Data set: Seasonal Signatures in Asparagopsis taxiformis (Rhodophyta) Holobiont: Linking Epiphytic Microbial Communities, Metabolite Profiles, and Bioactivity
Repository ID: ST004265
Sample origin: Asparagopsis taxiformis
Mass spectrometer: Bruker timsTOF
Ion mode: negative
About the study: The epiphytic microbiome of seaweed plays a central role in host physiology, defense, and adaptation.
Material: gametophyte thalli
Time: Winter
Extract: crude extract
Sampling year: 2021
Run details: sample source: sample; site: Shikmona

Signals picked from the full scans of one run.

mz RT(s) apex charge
253.093 26 8.0e5 1
141.017 26 5.3e5 -
201.004 26 3.3e4 -
146.046 26 3.1e4 -
127.002 26 2.6e4 -
128.035 26 2.0e4 -
168.033 26 1.4e4 -
102.056 26 5.3e3 -
182.825 28 6.3e5 -
180.827 28 3.3e5 -
184.823 28 3.2e5 -
138.875 28 2.3e5 -
333.019 28 2.2e5 1
136.878 28 1.6e5 -
160.922 28 7.7e4 -
162.920 28 7.4e4 -
228.878 28 6.8e4 -
226.880 28 6.2e4 -
286.732 28 6.0e4 -
284.734 28 5.8e4 -
140.873 28 5.5e4 -
240.784 28 5.0e4 -
260.944 28 4.9e4 -
258.946 28 4.2e4 -
226.900 28 4.0e4 -
172.941 28 3.7e4 -
228.898 28 3.7e4 -
242.782 28 3.4e4 -
338.937 28 3.3e4 -
201.859 28 3.1e4 -
388.639 28 2.9e4 -
196.834 28 2.6e4 -
147.981 28 2.5e4 -
206.975 28 2.4e4 -
267.803 28 2.4e4 -
174.938 28 2.3e4 -
238.786 28 2.3e4 -
344.690 28 2.2e4 -
288.730 28 2.1e4 -
386.642 28 2.0e4 -
342.692 28 2.0e4 -
199.861 28 2.0e4 -
160.843 28 1.9e4 -
282.736 28 1.9e4 -
390.638 28 1.8e4 -
402.648 28 1.7e4 -
298.743 28 1.7e4 -
242.925 28 1.7e4 -
446.598 28 1.6e4 -
244.923 28 1.5e4 -
194.836 28 1.5e4 -
448.596 28 1.5e4 -
161.009 28 1.4e4 -
220.879 28 1.4e4 -
300.740 28 1.4e4 -
218.881 28 1.3e4 -
277.006 28 1.2e4 -
155.911 28 1.2e4 -
400.650 28 1.1e4 -
218.789 28 1.1e4 -
346.687 28 1.1e4 -
330.806 28 1.1e4 -
203.856 28 1.0e4 -
444.601 28 9.9e3 -
162.841 28 9.8e3 -
324.927 28 9.7e3 -
300.940 28 9.5e3 -
302.882 28 9.5e3 -
220.787 28 9.2e3 -
538.832 28 9.2e3 -
387.027 28 9.0e3 -
157.908 28 8.7e3 -
326.926 28 8.2e3 -
362.982 28 8.0e3 -
300.884 28 7.7e3 -
244.779 28 7.2e3 -
296.688 28 6.4e3 -
332.804 28 6.1e3 -
294.689 28 5.5e3 -
238.994 28 5.4e3 -
124.991 30 4.6e5 1
163.897 30 2.4e5 1
190.976 30 1.9e5 -
289.070 30 1.3e5 1
146.966 30 9.6e4 -
436.926 30 9.5e4 1
392.976 30 6.6e4 1
192.973 30 5.8e4 -
390.978 30 5.1e4 -
124.007 30 5.1e4 -
434.927 30 4.9e4 -
194.926 30 4.9e4 -
154.931 30 4.5e4 -
119.947 30 4.0e4 -
156.928 30 2.7e4 -
198.799 30 2.4e4 -
236.923 30 2.3e4 -
234.925 30 2.1e4 -
347.028 30 2.0e4 -
130.954 30 1.9e4 -
224.878 30 1.9e4 -
258.838 30 1.8e4 -
110.976 30 1.7e4 -
244.830 30 1.7e4 -
262.838 30 1.7e4 -
691.026 30 1.6e4 -
158.949 30 1.6e4 -
222.879 30 1.6e4 -
152.039 30 1.5e4 -
143.992 30 1.5e4 -
223.853 30 1.5e4 -
210.008 30 1.3e4 -
256.840 30 1.3e4 -
121.944 30 1.3e4 -
209.969 30 1.3e4 -
200.797 30 1.3e4 -
106.981 30 1.2e4 -
179.956 30 1.2e4 -
349.026 30 1.2e4 -
318.741 30 1.2e4 -
260.838 30 1.2e4 -
160.964 30 1.1e4 -
154.849 30 1.1e4 -
200.880 30 1.1e4 -
196.801 30 1.1e4 -
221.855 30 1.1e4 -
103.004 30 1.1e4 -
304.805 30 1.1e4 -
302.788 30 1.0e4 -
693.024 30 9.4e3 -
152.937 30 9.3e3 -
204.000 30 9.3e3 -
647.076 30 9.2e3 -
225.916 30 9.1e3 -
223.905 30 9.0e3 -
227.913 30 8.9e3 -
316.089 30 8.9e3 -
540.831 30 8.8e3 -
242.871 30 8.8e3 -
138.023 30 8.8e3 -
306.803 30 8.2e3 -
689.028 30 8.2e3 -
204.913 30 7.6e3 -
206.912 30 7.6e3 -
152.852 30 7.5e3 -
346.013 30 7.4e3 -
202.898 30 7.2e3 -
645.078 30 7.2e3 -
371.072 30 6.5e3 -
397.099 30 5.4e3 -
172.843 32 9.3e5 -
146.949 32 5.7e5 1
170.845 32 4.7e5 -
174.841 32 4.6e5 -
218.831 32 3.1e5 -
220.829 32 2.2e5 -
216.833 32 1.8e5 -
118.954 32 1.5e5 -
190.899 32 1.3e5 -
192.897 32 1.2e5 -
214.835 32 9.1e4 -
266.818 32 5.7e4 -
120.951 32 4.9e4 -
128.893 32 4.5e4 -
120.911 32 3.5e4 -
118.914 32 3.4e4 -
240.873 32 3.2e4 -
196.923 32 3.0e4 -
198.884 32 2.3e4 -
238.883 32 2.3e4 -
242.833 32 1.7e4 -
192.991 32 1.7e4 -
162.904 32 1.7e4 -
346.779 32 1.5e4 -
196.886 32 1.4e4 -
344.781 32 1.4e4 -
130.890 32 1.2e4 -
310.808 32 1.2e4 -
228.833 32 1.1e4 -
104.975 32 1.1e4 -
311.040 32 1.0e4 -
356.989 32 9.6e3 -
346.737 32 9.0e3 -
365.032 32 8.4e3 -
240.836 32 8.0e3 -
300.832 32 7.9e3 -
176.960 32 7.9e3 -
302.831 32 7.3e3 -
499.090 32 7.3e3 -
264.737 32 6.1e3 -
230.831 32 6.0e3 -
298.835 32 5.8e3 -
438.990 32 5.7e3 -
348.777 32 5.6e3 -
507.194 32 5.4e3 -
342.783 32 5.1e3 -
126.905 34 1.2e6 -
230.811 34 7.4e4 -
176.981 34 3.7e4 1
211.883 34 3.4e4 -
283.029 34 3.3e4 1
335.084 34 3.2e4 1
222.929 34 2.5e4 1
220.931 34 2.1e4 -
332.728 34 1.9e4 -
334.726 34 1.8e4 -
417.087 34 1.6e4 -
381.006 34 1.4e4 -
184.864 34 9.9e3 -
318.993 34 8.9e3 -
354.990 34 8.3e3 -
355.000 34 7.3e3 -
340.897 34 7.1e3 -
258.984 34 6.8e3 -
311.051 34 6.8e3 -
304.932 34 5.9e3 -
320.993 34 5.5e3 -
302.934 34 4.8e3 -
228.813 35 7.6e4 -
364.940 35 8.7e3 -
362.943 35 7.0e3 -
241.018 35 6.7e3 -
208.909 35 6.4e3 -
192.959 35 5.4e3 -
236.908 35 5.0e3 -
201.026 37 4.7e5 1
343.038 37 4.8e4 1
159.015 37 3.6e4 1
187.010 37 3.0e4 1
157.036 37 2.3e4 1
301.027 37 1.7e4 -
359.015 37 1.5e4 1
143.020 37 1.4e4 1
329.022 37 8.6e3 1
302.028 37 5.8e3 -
303.025 37 5.6e3 -
217.003 39 9.4e4 1
174.993 39 1.7e4 -
202.988 39 7.6e3 -
317.004 39 5.8e3 -
380.714 41 1.7e5 -
200.838 43 2.7e4 -
198.840 43 1.5e4 -
202.836 43 1.5e4 -
390.663 43 1.0e4 -
392.660 43 9.7e3 -
168.946 46 2.5e5 1
109.933 48 5.2e3 -
214.894 50 3.1e4 1
212.896 50 2.3e4 1
271.844 50 5.8e3 -
438.649 53 1.0e5 -
440.645 53 3.8e4 -
436.649 53 1.1e4 -
258.843 55 8.0e3 -
442.642 55 5.7e3 -
276.799 83 1.2e5 -
337.740 84 1.4e4 -
158.918 87 1.5e4 -
162.912 89 5.3e3 -
160.915 91 1.4e4 -
188.905 110 1.2e4 -
448.650 115 1.8e4 -
563.554 118 1.5e4 -
531.629 119 5.7e3 -
312.823 156 8.5e3 -
226.830 159 3.0e4 -
380.714 161 1.4e5 -
326.725 200 7.3e3 -
330.721 203 4.9e3 -
328.723 206 8.6e3 -
148.946 211 5.9e3 -
146.949 212 1.7e4 -
194.876 212 4.9e3 -
182.825 213 6.9e3 -
240.823 248 5.8e3 -
238.826 249 8.1e3 -
236.828 249 4.6e3 -
282.776 271 6.2e3 -
284.773 275 6.1e3 -
242.176 287 7.5e3 -
112.988 292 2.2e4 -
181.135 302 9.0e4 1
238.885 302 1.2e4 -
302.789 305 1.8e4 -
380.714 305 1.7e4 -
300.791 305 8.4e3 -
286.740 305 6.9e3 -
304.786 306 1.3e4 -
460.634 307 4.7e3 -
346.738 310 1.5e4 -
348.736 310 1.5e4 -
330.721 310 7.3e3 -
344.740 310 5.4e3 -
410.727 312 1.1e5 1
158.949 312 2.9e4 -
326.725 312 1.1e4 -
254.889 312 1.1e4 -
160.946 312 9.2e3 -
158.845 312 6.8e3 -
146.949 312 4.8e3 -
414.723 313 4.3e5 1
412.725 313 3.8e5 1
250.754 313 8.5e4 -
252.752 313 7.9e4 -
418.719 313 3.6e4 1
248.756 313 3.1e4 -
254.750 313 2.5e4 -
328.723 313 1.3e4 -
204.896 313 9.5e3 -
202.899 313 9.4e3 -
274.793 313 4.9e3 -
162.841 315 6.7e3 -
160.843 316 1.4e4 -
458.673 319 1.0e5 1
456.675 319 6.7e4 1
394.724 319 2.2e4 -
454.677 319 1.7e4 -
462.669 319 1.6e4 -
392.727 319 1.2e4 -
396.722 319 1.1e4 -
502.578 319 1.0e4 -
504.576 319 9.8e3 -
238.754 319 7.4e3 -
240.752 319 6.2e3 -
406.633 319 6.1e3 -
500.580 319 5.7e3 -
408.631 319 4.9e3 -
239.078 320 2.3e4 1
448.644 322 1.2e5 1
446.646 322 6.8e4 1
452.640 322 3.5e4 -
444.648 322 1.6e4 -
368.718 322 9.2e3 -
366.720 322 7.4e3 -
454.637 322 6.1e3 -
418.200 325 6.3e4 1
440.181 325 5.3e3 -
127.004 326 2.1e4 -
157.123 326 8.9e3 -
504.661 328 4.4e4 -
506.659 328 4.2e4 -
508.657 328 1.5e4 -
502.663 328 1.3e4 -
310.770 328 6.6e3 -
312.769 328 6.1e3 -
230.849 328 5.0e3 -
293.176 329 9.0e4 1
236.106 329 3.5e4 1
221.155 329 1.9e4 -
315.158 329 4.9e3 -
164.072 331 8.5e3 -
277.181 334 2.0e4 1
309.171 334 6.2e3 -
294.904 339 4.6e3 -
494.592 341 8.9e3 -
492.594 341 8.6e3 -
444.640 342 7.7e3 -
442.641 342 5.6e3 -
116.928 344 2.4e4 -
542.578 347 1.1e4 -
538.582 347 1.1e4 -
540.580 348 1.8e4 -
313.120 348 6.6e3 -
334.896 351 4.8e3 -
122.968 354 5.2e3 -
372.672 355 5.1e3 -
228.932 358 7.1e3 -
188.939 362 1.2e4 -
528.552 365 6.2e4 1
526.554 365 5.6e4 1
368.718 365 3.2e4 -
366.720 365 2.6e4 -
524.557 365 2.5e4 -
574.541 365 1.7e4 -
370.715 365 1.4e4 -
532.548 365 1.2e4 -
572.543 365 1.0e4 -
364.722 365 8.6e3 -
227.129 365 7.4e3 -
522.558 365 5.5e3 -
578.536 365 5.0e3 -
376.709 365 4.9e3 -
576.539 366 1.3e4 -
206.950 366 6.4e3 -
277.181 370 6.4e4 1
259.192 370 2.3e4 1
412.667 371 3.4e4 -
414.665 371 2.2e4 -
410.669 371 2.2e4 -
416.663 371 6.7e3 -
408.671 371 5.4e3 -
274.794 373 1.9e4 -
276.792 373 1.4e4 -
272.796 373 9.7e3 -
572.502 375 1.7e6 1
570.504 375 1.3e6 1
318.743 375 8.1e5 1
568.506 375 5.3e5 1
576.498 375 4.7e5 1
